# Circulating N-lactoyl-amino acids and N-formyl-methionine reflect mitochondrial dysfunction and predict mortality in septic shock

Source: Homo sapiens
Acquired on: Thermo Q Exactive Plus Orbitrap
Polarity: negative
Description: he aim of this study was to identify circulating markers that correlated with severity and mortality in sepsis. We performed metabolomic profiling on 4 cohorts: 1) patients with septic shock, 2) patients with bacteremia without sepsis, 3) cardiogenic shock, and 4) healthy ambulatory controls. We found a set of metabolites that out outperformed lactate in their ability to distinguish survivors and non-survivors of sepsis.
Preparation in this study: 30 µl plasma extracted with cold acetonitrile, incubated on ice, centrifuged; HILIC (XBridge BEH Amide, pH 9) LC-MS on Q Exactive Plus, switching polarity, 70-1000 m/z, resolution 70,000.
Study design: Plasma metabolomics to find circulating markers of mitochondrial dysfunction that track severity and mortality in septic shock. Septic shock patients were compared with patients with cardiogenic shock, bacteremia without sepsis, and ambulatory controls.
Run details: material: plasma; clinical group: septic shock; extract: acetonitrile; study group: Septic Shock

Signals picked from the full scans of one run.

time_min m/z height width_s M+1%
7.90 402.917 3.7e4 45 -
7.90 191.011 3.7e4 30 -
7.92 360.935 3.3e4 44 -
7.94 220.945 1.0e5 104 -
7.94 200.955 7.6e4 63 -
7.94 118.952 6.2e4 228 -
7.94 202.120 5.2e4 14 -
7.94 136.962 3.0e4 76 -
7.94 116.960 3.0e4 180 -
7.94 238.911 2.8e4 49 -
7.94 182.013 2.7e4 124 -
7.94 213.002 2.6e4 118 -
7.97 191.011 4.1e4 19 -
7.97 187.120 3.4e4 10 -
8.01 196.984 4.7e4 261 -
8.01 342.980 3.2e4 58 -
8.01 292.892 3.0e4 42 -
8.05 213.086 7.8e4 36 -
8.05 292.946 6.8e4 81 -
8.05 155.947 4.8e4 93 -
8.05 313.931 4.6e4 91 -
8.05 397.048 3.7e4 13 -
8.05 479.052 2.8e4 10 -
8.07 255.108 4.2e5 16 8
8.07 195.086 1.3e5 15 -
8.07 277.090 9.8e4 16 -
8.07 375.067 8.1e4 19 -
8.07 413.023 4.0e4 16 -
8.07 419.114 3.3e4 12 -
8.09 337.111 8.1e4 17 -
8.09 369.198 4.5e4 10 -
8.09 197.994 3.7e4 69 -
8.09 174.102 3.6e4 15 -
8.11 232.925 2.4e5 83 -
8.11 293.064 1.9e5 16 -
8.11 271.082 1.2e5 15 -
8.11 391.041 4.5e4 19 -
8.11 278.001 3.8e4 87 -
8.11 359.093 3.4e4 15 -
8.13 186.077 4.3e4 104 -
8.13 189.125 3.7e4 11 -
8.13 201.027 2.7e4 86 -
8.15 94.981 6.5e5 89 -
8.15 305.048 1.2e5 27 -
8.15 341.192 5.6e4 12 -
8.15 175.072 3.9e4 97 -
8.15 130.041 3.0e4 66 -
8.15 325.162 3.0e4 12 -
8.15 145.092 2.9e4 5 -
8.17 159.114 3.2e5 11 8
8.17 227.101 2.1e5 26 -
8.17 313.089 4.8e4 14 -
8.17 251.042 3.8e4 34 -
8.17 118.051 3.7e4 93 -
8.17 221.031 2.7e4 42 -
8.19 319.064 4.6e5 16 9
8.19 265.057 1.7e5 19 -
8.19 185.091 1.1e5 19 -
8.19 267.094 5.6e4 16 -
8.19 146.095 3.6e4 16 -
8.19 197.093 2.9e4 100 -
8.22 299.170 3.7e4 19 -
8.22 229.081 3.1e4 16 -
8.22 331.100 3.1e4 11 -
8.22 243.075 2.9e4 19 -
8.22 309.105 2.9e4 21 -
8.24 313.186 8.9e4 15 -
8.24 385.017 4.5e4 20 -
8.24 247.166 4.5e4 10 -
8.24 145.104 3.2e4 12 -
8.24 369.042 3.0e4 16 -
8.24 397.044 2.9e4 38 -
8.24 451.046 2.6e4 25 -
8.26 347.060 7.0e4 20 -
8.26 183.035 3.3e4 98 -
8.26 241.086 3.1e4 19 -
8.26 294.179 3.1e4 97 -
8.28 250.982 5.2e4 81 -
8.28 257.016 3.0e4 87 -
8.30 233.924 4.4e4 74 -
8.30 198.991 2.6e4 85 -
8.40 286.912 7.6e4 76 20
8.42 95.981 4.0e4 113 -
8.42 246.958 2.6e4 84 -
8.42 232.902 2.6e4 71 -
8.55 78.959 6.8e5 186 -
8.57 173.130 3.4e4 11 -
8.68 209.934 4.7e4 77 -
8.68 238.911 2.9e4 59 -
8.78 247.094 2.8e4 96 -
8.82 88.988 5.2e5 34 -
8.82 291.100 2.6e4 24 -
8.84 191.011 8.0e4 31 -
8.84 409.922 3.9e4 5 -
8.86 160.911 3.0e4 111 -
8.89 191.029 7.7e4 114 -
8.89 135.045 4.0e4 98 -
8.89 248.023 3.9e4 78 -
8.89 344.036 2.6e4 24 -
8.91 104.928 3.4e4 39 -
8.93 114.936 3.1e4 294 -
8.95 583.913 8.4e4 90 -
8.95 116.983 5.2e4 100 -
8.95 190.931 2.9e4 46 -
8.97 465.991 7.6e4 73 -
8.97 658.068 2.9e4 68 -
8.99 91.030 2.2e5 11 -
8.99 464.957 4.8e4 57 -
9.01 111.009 6.6e5 10 -
9.01 136.033 5.3e5 13 -
9.01 539.948 2.7e4 64 -
9.01 424.003 2.7e4 71 -
9.05 97.041 2.6e5 8 -
9.05 343.787 4.3e4 6 -
9.05 343.923 2.6e4 19 -
9.07 111.009 5.9e5 5 -
9.07 191.011 8.4e4 24 -
9.07 690.000 3.5e4 41 -
9.07 191.032 3.1e4 103 -
9.07 261.073 2.9e4 60 -
9.07 852.920 2.7e4 44 -
9.09 425.998 3.1e5 69 14
9.09 343.974 2.3e5 58 -
9.09 344.024 8.0e4 53 -
9.09 567.939 6.8e4 73 -
9.09 112.937 5.0e4 66 -
9.09 343.961 4.4e4 52 -
9.09 240.007 3.7e4 48 -
9.09 291.067 3.3e4 53 -
9.11 94.981 4.2e5 4 -
9.11 294.994 1.5e5 60 -
9.11 344.208 5.6e4 26 -
9.11 808.956 4.7e4 39 -
9.11 479.928 4.7e4 54 -
9.11 372.970 4.1e4 55 -
9.11 313.004 2.9e4 86 -
9.11 87.926 2.6e4 62 -
9.14 786.974 4.5e4 38 -
9.14 191.039 4.2e4 63 -
9.14 191.108 3.7e4 72 -
9.16 346.000 6.3e5 58 -
9.16 461.965 1.4e5 75 -
9.16 300.005 1.1e5 53 -
9.16 508.001 1.1e5 68 -
9.16 710.979 1.1e5 46 -
9.16 292.081 2.7e4 11 -
9.18 111.009 5.9e5 9 -
9.18 463.954 2.9e5 80 -
9.18 91.030 2.2e5 23 -
9.18 561.931 6.9e4 73 -
9.18 86.001 6.9e4 54 -
9.18 293.998 5.4e4 57 -
9.18 103.920 4.8e4 57 -
9.18 830.938 3.9e4 35 -
9.18 541.931 3.8e4 43 -
9.18 118.999 3.3e4 119 -
9.18 274.891 3.2e4 54 -
9.18 160.025 3.0e4 53 -
9.18 172.025 2.9e4 39 -
9.18 441.972 2.7e4 29 -
9.20 190.036 4.6e5 87 -
9.20 200.986 2.5e5 124 -
9.20 688.997 1.0e5 43 -
9.20 590.005 4.2e4 67 -
9.20 625.971 3.5e4 75 -
9.20 523.975 3.2e4 65 -
9.22 344.013 1.7e5 50 -
9.22 191.027 6.6e4 99 -
9.22 543.968 6.1e4 73 -
9.22 344.030 4.7e4 60 -
9.22 185.949 3.4e4 57 -
9.24 711.982 3.3e4 44 -
9.26 73.030 5.5e5 24 -
9.28 343.778 5.0e4 9 -
9.28 501.910 3.4e4 59 -
9.28 344.036 2.9e4 33 -
9.30 88.988 4.9e5 57 -
9.30 94.981 4.7e5 29 -
9.30 133.014 3.0e5 228 -
9.30 477.939 3.8e4 63 -
9.30 226.975 3.5e4 67 -
9.30 462.966 2.6e4 71 -
9.32 83.025 6.5e5 49 -
9.32 191.011 7.4e4 65 -
9.32 227.984 3.4e4 55 -
9.32 207.051 2.8e4 126 -
9.32 563.913 2.7e4 93 -
9.34 111.009 5.6e5 15 -
9.37 136.033 4.9e5 155 -
9.37 105.047 5.5e4 72 -
9.37 288.950 4.0e4 87 -
9.37 605.895 3.9e4 72 -
9.39 171.066 5.2e4 142 -
9.39 344.209 4.0e4 33 -
9.39 179.035 4.0e4 64 -
9.41 273.891 1.1e5 78 -
9.41 343.784 5.3e4 11 -
9.41 504.012 3.5e4 58 -
9.41 227.129 3.5e4 97 -
9.41 291.101 2.7e4 31 -
9.43 165.019 2.5e5 96 10
9.43 485.936 1.2e5 76 -
9.43 483.946 3.2e4 47 -
9.47 80.917 3.3e4 92 -
9.56 111.009 5.2e5 76 -
9.56 92.975 4.4e4 455 -
9.60 91.030 2.1e5 92 -
9.70 237.092 3.1e4 223 -
10.03 342.979 2.6e4 191 -
10.07 116.929 8.1e5 174 -
10.09 278.932 6.8e4 209 -
10.11 191.012 5.5e4 30 -
10.13 198.984 6.3e4 274 -
10.18 344.959 3.0e4 156 -
10.37 345.015 4.3e4 156 -
10.39 122.025 6.1e4 21 -
10.42 294.906 3.7e4 193 -
10.44 360.935 4.5e4 191 -
10.48 172.950 3.1e4 60 -
10.48 446.964 3.0e4 162 -
10.52 122.025 5.7e4 18 -
10.57 83.025 5.6e5 244 -
10.63 78.959 5.8e5 21 -
10.70 278.001 3.2e4 74 -
10.70 340.923 2.6e4 74 -
10.72 116.929 8.7e5 49 -
10.72 247.990 4.0e4 86 -
10.76 305.023 7.5e4 240 -
10.76 191.011 3.4e4 22 -
10.76 238.911 2.8e4 169 -
10.76 274.907 2.6e4 199 -
10.78 387.027 2.9e4 92 -
10.81 344.005 6.8e4 222 -
10.89 122.025 5.5e4 21 -
11.05 78.959 5.8e5 9 -
11.05 191.011 4.2e4 17 -
11.09 314.905 5.4e4 207 -
11.13 178.973 7.0e5 354 -
11.13 122.025 5.1e4 8 -
11.15 78.959 5.9e5 7 -
11.22 91.030 1.7e5 21 -
11.22 256.950 7.2e4 234 -
11.28 223.020 1.5e5 339 -
11.28 122.025 5.6e4 17 -
11.31 334.928 2.7e4 203 -
11.33 78.959 6.1e5 14 -
11.33 396.854 2.7e4 187 -
11.35 254.913 6.6e4 199 -
11.37 216.929 1.9e5 326 -
11.37 176.936 7.4e4 310 -
11.41 198.918 5.9e4 302 -
11.48 276.895 5.2e4 203 -
11.50 91.030 1.5e5 13 -
11.57 78.959 6.0e5 13 -
11.57 191.011 5.1e4 39 -
11.59 194.947 1.6e5 311 -
11.61 122.025 5.6e4 14 -
11.61 105.047 5.3e4 77 -
11.63 246.950 9.9e4 185 -
11.65 174.947 8.6e5 317 -
11.65 175.947 4.9e4 217 -
11.67 191.012 5.1e4 47 -
11.72 336.888 5.2e4 181 -
11.78 176.944 3.5e4 129 -
11.85 191.029 5.2e4 125 -
11.85 172.966 2.6e4 27 -
12.02 191.012 4.7e4 26 -
12.04 196.895 4.8e4 114 -
12.11 191.011 4.9e4 73 -
12.13 191.013 4.6e4 14 -
12.13 172.950 2.9e4 56 -
12.15 78.959 5.3e5 5 -
12.28 390.869 2.6e4 90 -
12.31 78.959 5.1e5 10 -
12.33 234.914 2.1e5 127 -
12.33 312.891 1.2e5 115 -
12.33 253.924 4.1e4 124 -
12.35 348.912 3.7e4 98 -
12.46 78.959 5.0e5 9 -
12.48 191.027 4.0e4 131 -
12.50 172.950 2.7e4 24 -
12.54 252.924 3.8e5 128 -
12.54 91.030 1.3e5 22 -
12.54 172.965 2.7e4 17 -
12.61 350.861 5.4e4 226 -
12.63 330.902 1.1e5 118 -
12.65 105.047 5.1e4 143 -
12.65 254.921 2.7e4 120 -
12.70 172.951 2.7e4 37 -
13.07 91.030 1.1e5 5 -
13.18 183.016 5.1e4 199 -
13.31 91.030 1.2e5 18 -
13.35 172.950 3.5e4 45 -
13.42 191.011 3.1e4 46 -
13.49 91.030 1.2e5 10 -
13.49 351.869 3.8e4 63 -
13.55 274.891 4.0e4 59 -
13.55 236.971 3.8e4 90 -
13.57 273.891 1.5e5 121 -
13.64 195.914 2.8e4 114 -
13.68 91.030 1.2e5 7 -
13.73 255.881 5.1e4 131 -
13.81 234.976 1.4e5 157 -
13.81 172.951 4.5e4 56 -
13.94 135.030 8.6e4 69 -
13.97 172.965 4.1e4 30 -
13.99 288.909 1.4e5 144 -
14.01 366.886 3.0e4 103 -
14.03 364.889 6.1e4 125 -
14.10 467.141 8.0e4 9 25
14.12 293.176 4.4e5 10 18
14.12 286.912 3.3e5 136 -
14.12 91.030 2.3e5 26 -
14.12 370.869 1.2e5 103 26
14.12 287.912 5.7e4 130 -
14.12 141.021 3.0e4 8 -
14.14 272.894 3.0e4 57 -
14.16 185.155 2.8e4 7 -
14.18 199.170 8.5e4 8 -
14.18 268.901 3.0e4 112 -
14.21 311.169 2.2e5 5 -
14.21 265.148 1.8e5 5 -
14.21 227.202 1.3e5 5 -
14.21 297.153 7.4e4 4 -
14.21 297.244 4.1e4 5 -
14.23 325.184 2.4e5 5 20
14.23 304.928 1.7e5 74 -
14.23 106.041 1.7e5 22 -
14.23 220.971 1.6e5 111 -
14.23 281.249 1.1e5 5 -
14.23 339.200 1.0e5 5 -
14.23 241.217 7.3e4 5 -
14.23 222.968 6.4e4 114 -
14.23 299.259 4.3e4 5 -
14.23 117.046 4.1e4 16 -
14.23 305.927 3.6e4 74 -
14.23 145.052 2.7e4 5 -
14.25 352.213 1.3e5 6 23
14.25 130.041 1.1e5 13 -
14.25 120.057 1.1e5 14 -
14.25 132.057 7.5e4 14 -
14.25 116.025 6.9e4 12 -
14.25 122.025 6.8e4 148 -
14.25 156.057 5.2e4 12 -
14.25 269.249 5.2e4 5 -
14.25 221.155 3.8e4 8 -
14.25 181.052 3.8e4 9 -
14.25 158.072 2.6e4 12 -
14.27 94.981 8.0e5 16 -
14.27 142.041 8.2e4 10 -
14.27 144.057 7.2e4 13 -
14.27 235.122 6.5e4 5 -
14.27 292.192 4.7e4 6 -
14.27 328.169 2.6e4 5 -
14.31 227.005 6.8e5 91 3
14.31 167.983 1.4e5 70 -
14.31 134.047 8.1e4 27 -
14.31 74.025 5.6e4 131 -
14.34 156.998 8.3e4 134 -
14.34 228.005 6.9e4 78 -
14.36 168.981 8.1e4 79 -
14.36 123.902 5.0e4 51 -
14.38 391.289 8.4e4 10 20
14.40 252.979 7.6e4 88 -
14.42 292.946 3.0e5 107 -
14.42 244.961 1.6e5 91 -
14.42 285.990 1.1e5 52 -
14.42 233.978 1.1e5 127 -
14.42 329.031 6.1e4 48 -
14.42 226.951 5.3e4 79 -
14.42 293.945 4.4e4 86 -
14.42 316.982 4.2e4 54 -
14.42 105.047 3.2e4 30 -
14.44 172.965 5.6e4 48 -
14.44 351.012 3.2e4 40 -
14.44 330.956 2.8e4 67 -
14.47 74.025 5.9e4 14 -
14.49 246.981 1.6e5 53 -
14.49 336.964 7.0e4 54 -
14.49 172.951 6.2e4 44 -
14.49 302.948 2.6e4 52 -
14.51 189.089 4.4e4 18 -
14.51 358.946 3.5e4 52 -
14.51 234.983 2.7e4 88 -
14.51 147.947 2.6e4 48 -
14.53 181.010 3.8e5 57 5
14.53 328.984 4.2e4 30 -
14.53 294.943 3.7e4 90 -
14.53 330.990 3.3e4 48 -
14.53 328.958 3.2e4 57 -
14.55 294.888 4.9e4 53 -
14.55 214.969 4.8e4 91 -
14.55 286.974 4.1e4 26 -
14.57 233.924 1.6e5 124 -
14.59 274.880 4.5e4 96 -
14.62 172.952 5.8e4 8 -
14.62 164.012 5.2e4 43 -
14.64 167.021 8.9e4 18 -
14.64 313.053 7.4e4 39 24
14.66 196.903 9.2e4 247 -
